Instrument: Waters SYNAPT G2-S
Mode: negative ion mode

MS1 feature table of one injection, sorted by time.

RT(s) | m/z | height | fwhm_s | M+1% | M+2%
194 | 385.146 | 2.0e3 | 4 | - | -
194 | 391.135 | 9.4e2 | 5 | - | -
194 | 375.163 | 5.5e2 | 17 | - | -
194 | 623.158 | 4.5e2 | 9 | - | -
194 | 287.184 | 4.2e2 | 17 | - | -
194 | 285.130 | 3.8e2 | 8 | - | -
194 | 329.122 | 3.3e2 | 6 | - | -
194 | 397.110 | 2.6e2 | 4 | - | -
195 | 271.153 | 4.6e3 | 4 | 14 | -
195 | 463.084 | 2.0e3 | 5 | - | -
195 | 193.035 | 1.1e3 | 6 | - | -
195 | 409.219 | 9.1e2 | 4 | - | -
195 | 389.178 | 7.4e2 | 10 | - | -
195 | 333.151 | 7.0e2 | 6 | - | -
195 | 357.081 | 5.6e2 | 4 | - | -
195 | 509.221 | 3.7e2 | 7 | - | -
195 | 285.133 | 3.3e2 | 11 | - | -
195 | 295.152 | 2.9e2 | 11 | - | -
196 | 435.220 | 3.1e3 | 4 | 18 | -
196 | 501.192 | 1.2e3 | 6 | - | -
196 | 308.151 | 8.5e2 | 10 | - | -
196 | 523.139 | 7.1e2 | 3 | - | -
196 | 577.150 | 6.2e2 | 4 | - | -
196 | 831.264 | 5.0e2 | 4 | - | -
196 | 508.216 | 4.8e2 | 8 | - | -
196 | 174.955 | 4.5e2 | 12 | - | -
196 | 378.157 | 3.1e2 | 7 | - | -
196 | 284.149 | 2.9e2 | 15 | - | -
197 | 467.055 | 3.4e3 | 6 | 23 | -
197 | 267.028 | 3.2e3 | 6 | - | -
197 | 258.133 | 1.7e3 | 6 | - | -
197 | 637.134 | 1.3e3 | 12 | 30 | -
197 | 418.204 | 1.1e3 | 5 | - | -
197 | 257.011 | 8.2e2 | 21 | - | -
197 | 447.219 | 7.7e2 | 6 | - | -
197 | 395.133 | 7.2e2 | 4 | - | -
197 | 325.090 | 5.1e2 | 6 | - | -
197 | 285.170 | 5.1e2 | 10 | - | -
197 | 346.094 | 4.7e2 | 9 | - | -
197 | 539.118 | 3.2e2 | 12 | - | -
198 | 359.132 | 3.2e3 | 5 | 20 | -
198 | 407.189 | 1.5e3 | 6 | - | -
198 | 278.103 | 1.5e3 | 5 | - | -
198 | 889.134 | 8.7e2 | 5 | - | -
198 | 483.028 | 7.0e2 | 6 | - | -
198 | 241.126 | 6.2e2 | 9 | - | -
198 | 291.180 | 4.4e2 | 9 | - | -
198 | 543.040 | 4.1e2 | 13 | - | -
200 | 419.094 | 4.0e3 | 5 | - | -
200 | 224.092 | 1.9e3 | 4 | - | -
200 | 273.170 | 8.0e2 | 4 | - | -
200 | 267.123 | 7.6e2 | 5 | - | -
200 | 425.179 | 7.3e2 | 7 | - | -
200 | 429.210 | 7.3e2 | 10 | - | -
200 | 545.156 | 4.0e2 | 9 | - | -
200 | 451.144 | 3.1e2 | 6 | - | -
200 | 217.107 | 2.6e2 | 7 | - | -
201 | 248.091 | 2.0e3 | 5 | - | -
201 | 383.130 | 1.9e3 | 5 | - | -
201 | 499.153 | 8.7e2 | 8 | - | -
201 | 924.253 | 3.7e2 | 7 | - | -
202 | 277.127 | 4.5e3 | 9 | - | -
202 | 497.065 | 4.2e3 | 4 | - | -
202 | 461.104 | 4.1e3 | 4 | 25 | -
202 | 381.010 | 1.3e3 | 29 | - | -
202 | 115.003 | 1.2e3 | 4 | - | -
202 | 381.188 | 5.4e2 | 4 | - | -
202 | 474.204 | 2.6e2 | 4 | - | -
203 | 113.024 | 2.5e3 | 4 | - | -
203 | 242.996 | 1.8e3 | 16 | 16 | -
203 | 451.122 | 1.6e3 | 3 | - | -
203 | 306.993 | 1.5e3 | 16 | - | -
203 | 331.137 | 1.4e3 | 4 | - | -
203 | 400.164 | 1.4e3 | 10 | - | -
203 | 197.081 | 1.2e3 | 4 | - | -
203 | 345.153 | 1.1e3 | 5 | - | -
203 | 306.006 | 1.1e3 | 4 | - | -
203 | 388.175 | 8.9e2 | 5 | - | -
203 | 373.148 | 8.8e2 | 5 | - | -
203 | 310.072 | 5.6e2 | 4 | - | -
203 | 119.050 | 4.1e2 | 15 | - | -
203 | 397.147 | 3.5e2 | 10 | - | -
203 | 565.113 | 3.3e2 | 17 | - | -
203 | 372.166 | 3.0e2 | 10 | - | -
204 | 435.219 | 2.5e3 | 6 | - | -
204 | 237.113 | 2.4e3 | 3 | - | -
204 | 459.088 | 1.8e3 | 5 | - | -
204 | 137.097 | 1.6e3 | 4 | - | -
204 | 271.154 | 1.5e3 | 6 | - | -
204 | 274.068 | 1.5e3 | 6 | - | -
204 | 219.068 | 1.4e3 | 7 | - | -
204 | 441.172 | 1.0e3 | 5 | - | -
204 | 607.122 | 6.8e2 | 23 | 37 | -
204 | 483.051 | 6.7e2 | 5 | - | -
204 | 195.102 | 6.3e2 | 5 | - | -
204 | 449.196 | 6.2e2 | 4 | - | -
204 | 336.037 | 6.1e2 | 5 | - | -
204 | 285.038 | 4.3e2 | 18 | - | -
204 | 392.107 | 4.2e2 | 4 | - | -
205 | 461.068 | 3.5e3 | 5 | 27 | -
205 | 185.081 | 2.6e3 | 4 | - | -
205 | 321.153 | 1.9e3 | 4 | - | -
205 | 274.009 | 3.6e2 | 30 | - | -
205 | 463.156 | 3.3e2 | 8 | - | -
205 | 447.019 | 3.1e2 | 7 | - | -
205 | 213.112 | 2.8e2 | 16 | - | -
206 | 247.154 | 4.1e3 | 4 | - | -
206 | 405.209 | 3.0e3 | 6 | 22 | -
206 | 264.122 | 1.5e3 | 6 | - | -
206 | 282.133 | 1.3e3 | 4 | - | -
206 | 517.155 | 7.4e2 | 6 | - | -
206 | 317.194 | 5.9e2 | 9 | - | -
206 | 547.140 | 5.4e2 | 4 | - | -
206 | 787.365 | 5.2e2 | 7 | - | -
206 | 339.051 | 4.8e2 | 16 | - | -
206 | 670.336 | 4.7e2 | 4 | - | -
206 | 378.197 | 4.6e2 | 8 | - | -
206 | 507.149 | 4.4e2 | 7 | - | -
206 | 269.139 | 4.3e2 | 5 | - | -
206 | 177.056 | 3.5e2 | 11 | - | -
207 | 533.160 | 2.5e3 | 4 | - | -
207 | 265.143 | 2.2e3 | 4 | - | -
207 | 244.081 | 1.6e3 | 7 | - | -
207 | 377.142 | 1.6e3 | 7 | - | -
207 | 186.113 | 1.5e3 | 5 | - | -
207 | 200.092 | 1.1e3 | 4 | - | -
207 | 377.194 | 1.0e3 | 18 | - | -
207 | 283.154 | 8.9e2 | 7 | - | -
207 | 245.138 | 6.9e2 | 6 | - | -
207 | 202.053 | 6.0e2 | 3 | - | -
207 | 415.158 | 5.7e2 | 3 | - | -
207 | 573.227 | 3.2e2 | 6 | - | -
208 | 713.341 | 4.3e3 | 5 | - | -
208 | 489.099 | 2.3e3 | 5 | - | -
208 | 407.094 | 2.1e3 | 5 | - | -
208 | 313.070 | 1.3e3 | 5 | - | -
208 | 471.080 | 1.0e3 | 9 | - | -
208 | 301.164 | 8.6e2 | 6 | - | -
208 | 877.297 | 7.2e2 | 7 | - | -
208 | 463.085 | 5.8e2 | 5 | - | -
208 | 485.171 | 4.8e2 | 6 | - | -
208 | 369.187 | 3.8e2 | 5 | - | -
208 | 445.205 | 3.6e2 | 15 | - | -
208 | 401.138 | 3.1e2 | 5 | - | -
209 | 455.185 | 4.1e3 | 8 | 24 | -
209 | 606.252 | 3.5e3 | 5 | 29 | 10
209 | 751.367 | 3.1e3 | 5 | - | -
209 | 141.092 | 1.9e3 | 5 | - | -
209 | 647.224 | 1.7e3 | 5 | - | -
209 | 813.356 | 1.7e3 | 4 | - | -
209 | 628.232 | 1.5e3 | 8 | - | -
209 | 353.032 | 9.8e2 | 15 | - | -
209 | 471.158 | 7.3e2 | 6 | - | -
209 | 256.153 | 7.1e2 | 6 | - | -
209 | 668.157 | 5.6e2 | 6 | - | -
209 | 327.107 | 5.4e2 | 5 | - | -
209 | 687.147 | 4.9e2 | 5 | - | -
209 | 246.007 | 4.0e2 | 14 | - | -
209 | 327.178 | 3.1e2 | 6 | - | -
211 | 835.290 | 4.7e3 | 4 | - | -
211 | 433.110 | 3.5e3 | 5 | - | -
211 | 833.273 | 1.6e3 | 7 | - | -
211 | 857.271 | 1.6e3 | 4 | - | -
211 | 491.114 | 1.6e3 | 5 | - | -
211 | 320.116 | 1.3e3 | 11 | 25 | -
211 | 261.132 | 1.3e3 | 7 | - | -
211 | 833.281 | 8.7e2 | 5 | - | -
211 | 163.040 | 8.2e2 | 30 | - | -
211 | 142.088 | 7.8e2 | 4 | - | -
211 | 139.113 | 3.8e2 | 6 | - | -
211 | 318.134 | 3.0e2 | 9 | - | -
211 | 390.178 | 3.0e2 | 12 | - | -
211 | 227.127 | 2.8e2 | 12 | - | -
212 | 248.005 | 1.2e3 | 31 | - | -
212 | 467.055 | 1.1e3 | 5 | - | -
212 | 389.141 | 6.4e2 | 9 | - | -
212 | 508.218 | 5.4e2 | 11 | - | -
212 | 316.126 | 4.8e2 | 8 | - | -
212 | 809.241 | 4.4e2 | 7 | - | -
212 | 664.128 | 4.1e2 | 4 | - | -
212 | 447.184 | 4.0e2 | 12 | - | -
212 | 187.097 | 3.0e2 | 13 | - | -
212 | 528.049 | 2.6e2 | 13 | - | -
212 | 306.917 | 2.4e2 | 38 | - | -
213 | 893.167 | 2.8e3 | 4 | 45 | -
213 | 371.077 | 2.7e3 | 4 | - | -
213 | 380.171 | 2.6e3 | 5 | - | -
213 | 485.044 | 2.5e3 | 5 | 25 | -
213 | 269.044 | 2.0e3 | 7 | - | -
213 | 811.255 | 1.9e3 | 4 | 27 | -
213 | 165.019 | 1.4e3 | 5 | - | -
213 | 651.150 | 9.8e2 | 3 | 34 | -
213 | 545.058 | 9.6e2 | 4 | - | -
213 | 547.012 | 9.5e2 | 5 | - | -
213 | 197.081 | 5.7e2 | 6 | - | -
213 | 429.080 | 4.9e2 | 6 | - | -
213 | 508.214 | 4.7e2 | 9 | - | -
213 | 833.237 | 4.7e2 | 4 | - | -
213 | 704.090 | 3.3e2 | 6 | - | -
213 | 448.030 | 2.8e2 | 4 | - | -
